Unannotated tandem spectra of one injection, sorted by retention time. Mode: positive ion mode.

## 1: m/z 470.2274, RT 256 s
(162.0918 7)
(180.1052 7)
(211.1138 4)
(213.1375 4)
(266.1631 4)
(267.1156 5)
(282.1275 4)
(284.1244 9)
(328.1363 4)
(345.1428 100)
(346.1444 17)
(451.1618 4)
(452.2700 4)
(453.2169 4)
(467.2690 11)
(468.2850 6)
(468.3216 8)
(470.2279 38)

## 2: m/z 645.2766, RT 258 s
(120.0778 7)
(147.1133 8)
(155.0531 8)
(167.0975 7)
(179.0814 8)
(180.1021 7)
(231.1707 7)
(305.1727 7)
(343.1577 9)
(356.0945 7)
(372.2903 7)
(440.7524 7)
(497.2753 8)
(576.8136 10)
(637.0613 8)
(642.3312 11)
(643.2878 13)
(645.2790 100)

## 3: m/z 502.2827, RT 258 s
(104.0499 9)
(133.1018 11)
(144.0786 13)
(167.0680 13)
(177.0540 11)
(211.1478 12)
(229.0957 19)
(253.2309 9)
(274.1925 28)
(301.1146 12)
(338.2493 11)
(371.2379 15)
(386.2390 9)
(409.1886 9)
(469.1629 10)
(484.2867 10)
(499.2514 10)
(502.2895 100)

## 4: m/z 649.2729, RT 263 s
(129.1022 15)
(145.0276 19)
(167.0688 36)
(177.0511 28)
(201.0541 87)
(213.0536 27)
(267.0682 17)
(320.0652 38)
(335.0873 70)
(339.1250 15)
(355.1158 21)
(367.1188 72)
(385.1300 49)
(473.2233 19)
(619.2709 21)
(646.2880 18)
(646.3401 16)
(649.2785 100)

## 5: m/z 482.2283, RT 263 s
(166.0836 11)
(190.0905 10)
(221.1345 12)
(255.1100 9)
(271.1457 17)
(291.1605 12)
(299.1374 17)
(331.1612 27)
(358.1505 39)
(359.1577 100)
(360.1608 17)
(369.2056 12)
(389.2375 11)
(425.2306 10)
(445.2099 9)
(452.7399 11)
(463.1015 12)
(482.2239 77)

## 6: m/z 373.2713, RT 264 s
(119.0859 24)
(127.0747 22)
(133.1035 18)
(137.0569 22)
(137.0964 17)
(159.1189 39)
(169.1030 17)
(181.0882 18)
(187.1451 21)
(199.1463 18)
(245.1498 19)
(313.1360 18)
(353.2485 43)
(354.2523 19)
(355.2622 100)
(356.2697 45)
(371.2594 64)
(373.2666 75)

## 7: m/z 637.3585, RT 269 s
(137.0603 15)
(299.1354 18)
(311.0974 18)
(331.1534 12)
(343.1625 11)
(344.1690 12)
(387.1852 12)
(464.2219 11)
(466.1876 10)
(466.2303 100)
(467.2412 61)
(468.2521 54)
(591.3146 100)
(592.3221 40)
(593.3386 25)
(634.3321 19)
(635.3303 11)
(637.3581 56)

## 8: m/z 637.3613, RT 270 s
(271.1408 19)
(299.1336 18)
(348.2058 21)
(349.2115 16)
(387.1861 33)
(388.1941 23)
(464.2162 25)
(465.2294 23)
(466.2340 100)
(467.2360 62)
(468.2484 49)
(469.2478 26)
(589.3058 21)
(591.3154 89)
(592.3226 31)
(593.3285 18)
(634.3259 22)
(635.3478 38)

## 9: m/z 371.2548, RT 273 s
(117.0705 15)
(133.0665 12)
(133.1010 18)
(145.0986 15)
(147.1154 12)
(148.0128 13)
(155.0887 14)
(157.0953 15)
(171.1149 17)
(180.0905 14)
(199.0917 14)
(211.1487 19)
(235.1395 14)
(337.1715 13)
(351.2206 18)
(355.2647 20)
(369.1922 14)
(371.2548 100)

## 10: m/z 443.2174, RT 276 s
(110.0710 13)
(136.0658 10)
(137.0596 100)
(138.0647 24)
(177.0545 24)
(217.0480 20)
(220.0930 15)
(250.1377 23)
(265.1567 10)
(266.1559 10)
(267.1682 63)
(293.2101 12)
(307.0938 11)
(353.1008 22)
(403.6538 11)
(434.2127 23)
(441.2054 14)
(443.2135 78)

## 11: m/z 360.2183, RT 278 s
(85.1024 5)
(121.1051 6)
(143.0848 7)
(219.1727 7)
(237.1833 5)
(247.1684 14)
(265.1837 9)
(279.2263 6)
(310.0886 7)
(315.1528 6)
(319.1910 5)
(323.2167 7)
(325.1117 6)
(342.2222 6)
(343.1921 27)
(344.1961 11)
(358.3651 100)
(360.2188 46)

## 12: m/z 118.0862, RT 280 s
(107.5424 10)
(118.0865 100)

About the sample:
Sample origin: Mus musculus
Acquired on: maXis
Preparation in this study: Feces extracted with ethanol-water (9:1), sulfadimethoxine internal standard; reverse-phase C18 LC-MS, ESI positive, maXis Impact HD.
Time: 5 months
Antibiotics: none
Material: feces
Treatment: high-fat diet
Health: FVB, NASH driven HCC
Strain: C57Bl/6
Method: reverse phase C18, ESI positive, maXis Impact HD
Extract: ethanol-water (9:1)
Data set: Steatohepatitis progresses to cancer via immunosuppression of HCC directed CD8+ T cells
